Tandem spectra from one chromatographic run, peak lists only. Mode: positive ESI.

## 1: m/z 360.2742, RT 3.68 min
100.0365 5
155.1072 5
163.0753 24
164.0796 8
165.0994 4
174.1511 10
198.1531 6
224.1207 5
244.1650 5
246.1686 28
247.1744 7
300.2577 7
358.2535 5
360.2764 100

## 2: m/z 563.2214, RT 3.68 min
133.0625 3
171.1140 3
200.1038 3
233.0724 3
249.1095 35
249.1469 4
250.1109 4
305.1727 3
336.9860 4
337.0234 5
337.1017 100
338.1010 16
339.1086 6
365.1327 5

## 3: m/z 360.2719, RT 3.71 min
105.0108 16
105.0334 37
163.0754 100
164.0752 27
167.0737 16
182.1169 15
246.1562 27
247.1011 15
258.1736 22
282.2336 17
303.2321 14
342.2585 17
343.1685 15
358.2633 14

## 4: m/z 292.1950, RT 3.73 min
97.0572 56
155.1055 52
159.1127 54
178.0759 43
189.1162 100
208.1303 43
211.1745 82
212.1671 47
219.0303 45
232.1547 75
233.0751 50
271.1353 48
275.2010 66
292.1964 68

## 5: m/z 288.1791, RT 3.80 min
85.0956 7
108.0462 10
188.0730 7
189.0464 8
189.1673 7
193.1704 9
229.1432 13
230.1219 7
233.0752 8
253.1668 8
270.2155 7
270.2546 11
286.2424 8
288.1827 100

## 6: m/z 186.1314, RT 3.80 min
95.0535 49
116.9770 57
121.0504 49
139.1109 40
140.8512 38
144.1416 34
146.1016 37
157.1167 51
163.0623 41
163.1113 100
164.1241 53
169.0910 49
170.0670 57
181.1227 55

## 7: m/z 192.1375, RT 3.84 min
105.0668 13
121.1050 6
122.0916 28
123.0931 4
135.0793 10
141.0340 1
161.0610 4
173.1147 3
175.1482 2
192.1338 100

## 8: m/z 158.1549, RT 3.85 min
97.0659 100
114.0944 81
130.9987 81

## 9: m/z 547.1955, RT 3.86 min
175.1036 1
177.1144 2
217.0856 1
233.0763 12
234.0779 2
335.1320 1
336.9635 1
336.9991 2
337.1029 100
338.1037 16
339.1050 1
527.0104 1
545.2886 1
545.3352 1

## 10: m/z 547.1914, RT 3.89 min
149.0589 3
233.0594 6
233.0805 13
234.0846 2
235.1296 3
293.0647 1
335.1636 2
335.1891 2
336.9893 2
337.1032 100
338.1101 16
339.0533 2
339.1096 4
545.1653 1

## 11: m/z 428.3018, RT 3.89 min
116.0732 100
118.0900 14
143.0689 13
167.1131 11
169.0525 10
219.0485 10
292.1001 11
311.1338 11
346.2723 12
409.2740 14
410.2871 19
426.2473 11
426.2790 17
428.3033 36

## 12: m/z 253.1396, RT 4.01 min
105.0186 16
105.0377 19
111.0816 26
121.0987 16
142.0782 12
143.1100 12
147.0341 15
191.0515 16
191.1096 38
197.0159 21
207.1575 13
234.1464 17
235.1538 12
253.1411 100

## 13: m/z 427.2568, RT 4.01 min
116.0720 62
117.0910 92
197.0066 100
210.1235 45
225.1282 44
239.1327 42
239.1779 50
241.1946 51
268.1745 51
275.1084 44
307.1170 61
406.2845 42
425.2341 92
425.2776 56

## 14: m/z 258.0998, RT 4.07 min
160.9894 32
163.0728 42
163.1163 15
163.1483 17
164.0718 18
178.9959 18
197.0182 42
197.1546 15
215.0261 100
223.1721 18
239.1173 21
240.1325 21
241.1002 15
241.1785 18

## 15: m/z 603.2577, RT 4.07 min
261.1070 22
262.1172 4
363.1844 1
365.1340 100
365.2096 2
366.0346 2
366.0687 2
366.1407 17
366.1970 1
367.0670 1
367.1425 2
367.2143 2

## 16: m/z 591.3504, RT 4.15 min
97.1022 2
181.0837 3
259.0918 8
261.1072 68
262.1086 13
308.1596 2
337.0903 4
351.1318 3
351.2174 6
352.2180 3
353.1393 3
353.2273 100
354.2268 24
369.1886 3

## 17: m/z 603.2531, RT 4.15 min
259.0913 5
260.1006 2
261.1086 32
262.1091 4
281.1370 2
357.1256 2
365.0476 3
365.1349 100
365.1989 3
366.1384 20
367.1390 5
367.2075 4
368.2041 3
387.2101 3

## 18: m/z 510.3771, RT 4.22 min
129.0789 4
200.0820 6
259.0840 6
261.0666 4
261.1079 21
262.1117 6
272.2596 100
273.2183 8
273.2615 13
274.2600 7
275.0840 18
337.0946 5
381.2135 4
495.1513 4

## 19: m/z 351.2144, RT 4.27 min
109.0707 5
129.0461 5
175.1020 10
189.1104 6
195.1357 5
221.0711 5
240.2063 4
279.1437 7
296.2178 5
333.2110 6
334.2372 5
349.1570 7
349.1928 27
351.2118 100

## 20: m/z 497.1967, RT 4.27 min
114.0599 2
156.0741 2
175.1082 5
249.1110 2
259.0919 100
260.0896 12
261.1077 79
262.1089 9
377.1229 2
377.1534 3
437.1424 3
437.1868 4
495.2235 5
497.1994 24

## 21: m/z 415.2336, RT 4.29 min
97.1045 20
130.1214 64
189.0980 14
200.2070 13
230.1738 15
254.2134 21
259.0985 19
261.1082 100
262.1119 15
272.2219 37
284.2211 16
293.2032 20
302.2332 99
398.3240 17

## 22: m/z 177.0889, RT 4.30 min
79.0515 4
133.0186 11
139.0163 19
161.1342 14
173.0547 14
177.0916 100

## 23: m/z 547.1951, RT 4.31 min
222.0900 2
233.0775 12
234.0795 4
247.1255 3
261.0941 5
275.1300 2
337.1045 100
338.0948 14
433.2423 3
527.3311 2
544.3564 2
544.3887 3
545.2726 2
545.3411 3

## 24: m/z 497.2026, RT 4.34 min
173.0950 8
175.1082 7
259.0748 7
259.0914 11
261.1094 100
262.1132 11
272.2507 6
317.1353 8
370.2556 10
377.1580 16
437.1118 9
437.1804 12
452.3349 6
461.2939 6

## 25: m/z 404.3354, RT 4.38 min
98.0683 3
121.0792 2
123.1029 3
135.1146 3
139.1379 2
171.1111 3
197.0838 3
247.2345 4
265.2526 11
369.2943 4
385.2162 6
386.2280 5
387.2305 4
404.3349 100

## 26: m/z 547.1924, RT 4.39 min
193.0657 2
215.0688 2
233.0301 2
233.0787 14
252.1309 2
309.1160 3
316.3019 2
336.9975 3
337.1060 100
338.0612 4
338.1036 15
339.1144 4
365.1150 2
385.1841 3

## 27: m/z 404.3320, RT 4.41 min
149.0410 60
149.1108 52
181.1601 57
215.1279 50
227.1237 60
235.0805 84
237.0843 58
259.2028 54
261.1126 100
268.1607 65
291.1275 62
365.9110 55
369.2917 61
385.2582 57

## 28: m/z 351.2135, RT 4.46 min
149.0567 5
149.1276 5
173.0943 5
177.1247 6
185.1079 6
194.0766 5
196.1452 5
221.1051 6
331.1802 5
333.1998 5
335.2253 6
349.1726 9
349.2015 15
351.2114 100

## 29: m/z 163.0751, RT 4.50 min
105.0236 38
105.0367 53
106.0390 24
163.0722 100

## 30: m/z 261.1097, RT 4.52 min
245.1316 4
261.1088 100

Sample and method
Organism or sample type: Homo sapiens
Mass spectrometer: maXis
Extract: 80% methanol
Method: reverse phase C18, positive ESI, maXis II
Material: skin swab
Clinical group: deceased
Treatment: decomposition of donor body outdoors
Title: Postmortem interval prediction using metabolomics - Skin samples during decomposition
